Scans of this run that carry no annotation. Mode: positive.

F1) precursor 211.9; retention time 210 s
# mass/charge|intensity
133.9|100
120.9|81
107.9|59
88.9|56
104.9|54
115.9|52
142.9|52
173.9|52
161.9|51
118.9|47
168.8|47
163.9|45
124.9|43
97.9|43
115.9|43
140.9|40
196.8|39
152.9|38

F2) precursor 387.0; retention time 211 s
# mass/charge|intensity
205.0|100
206.0|43
60.9|39
222.8|35
212.8|32
271.8|32
243.8|31
205.8|29
229.3|29
336.8|27
387.0|27
200.8|27
207.0|27
236.9|26
292.2|26
387.0|26
178.0|25
260.0|24

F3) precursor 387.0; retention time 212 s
# mass/charge|intensity
205.0|100
178.0|25
156.9|18
284.3|17
62.1|17
232.9|17
283.7|17
299.7|17
127.9|16
282.7|16
320.9|15
135.0|14
248.8|14
93.0|14
98.9|14
231.8|14
197.8|13
206.0|13

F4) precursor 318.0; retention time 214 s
# mass/charge|intensity
205.0|100
220.3|42
98.2|42
263.3|39
293.8|39
153.0|37
182.0|35
227.0|34
140.8|33
180.8|31
226.0|31
254.8|31
302.0|31
134.9|30
223.8|30
110.1|29
246.8|29
248.8|29

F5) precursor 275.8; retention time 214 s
# mass/charge|intensity
234.8|100
198.8|47
199.8|30
108.8|29
253.8|28
156.9|28
164.9|27
226.8|27
92.2|25
270.3|24
217.8|23
174.9|23
263.9|22
274.1|22
135.9|21
180.8|21
188.9|21
211.3|19

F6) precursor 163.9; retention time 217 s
# mass/charge|intensity
106.9|100
143.4|54
124.9|53
127.9|47
100.9|46
136.9|46
115.9|44
120.0|41
125.4|37
133.9|36
129.9|35
123.0|31
152.9|29
163.9|28
112.0|21
117.2|17
142.9|14

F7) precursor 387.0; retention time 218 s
# mass/charge|intensity
205.0|100
178.0|31
206.0|16
239.7|7
179.5|7
235.8|7
194.0|7
205.4|7
107.4|6
102.0|6
119.6|6
146.1|6
272.9|6
328.2|6
137.0|5
318.7|5
290.7|5
115.1|5

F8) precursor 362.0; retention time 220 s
# mass/charge|intensity
362.0|100
359.0|80
183.0|67
336.7|50
159.0|47
312.7|47
329.7|46
263.3|44
278.5|44
144.0|43
177.0|42
360.0|41
271.2|40
124.0|38
290.7|38
293.2|38
156.1|37
260.8|36

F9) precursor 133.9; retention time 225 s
# mass/charge|intensity
124.9|100
116.9|97
106.9|77
97.9|75
107.9|75
57.8|68
114.9|65
60.4|63
128.9|62
121.0|53
74.1|50

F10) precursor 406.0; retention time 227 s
# mass/charge|intensity
406.0|100
166.0|15
403.5|13
396.6|13
111.0|13
339.7|12
403.0|11
86.1|11
225.0|11
307.7|11
252.8|10
310.7|10
337.7|10
158.9|10
223.0|10
221.0|9
330.7|9
236.8|9

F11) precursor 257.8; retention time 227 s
# mass/charge|intensity
198.8|100
236.8|68
252.8|67
182.9|55
106.9|52
218.8|52
128.3|49
152.8|48
180.0|44
197.9|44
200.8|44
234.8|44
176.8|43
234.8|43
234.8|41
234.8|39
235.8|38
216.8|37

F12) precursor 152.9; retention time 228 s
# mass/charge|intensity
116.9|100
77.7|44
132.9|43
133.9|40
134.9|39
152.9|36
60.1|34

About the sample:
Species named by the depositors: Bryozoans and Tunicates
MS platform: maXis
Preparation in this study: Extracted with ethyl acetate and methanol; UPLC-MS/MS on a Bruker maXis qTOF.
Study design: Benthic interaction samples (mostly bryozoans and tunicates) were collected from ARMS plates in Moorea.
Setting: ARMS plates, Moorea, Pacific Ocean
Method: UPLC-MS/MS qTOF maXis
Extract: ethyl acetate and methanol
Title: Moorea Interactions 2014 UPLC-MS/MS qTOF Maxis
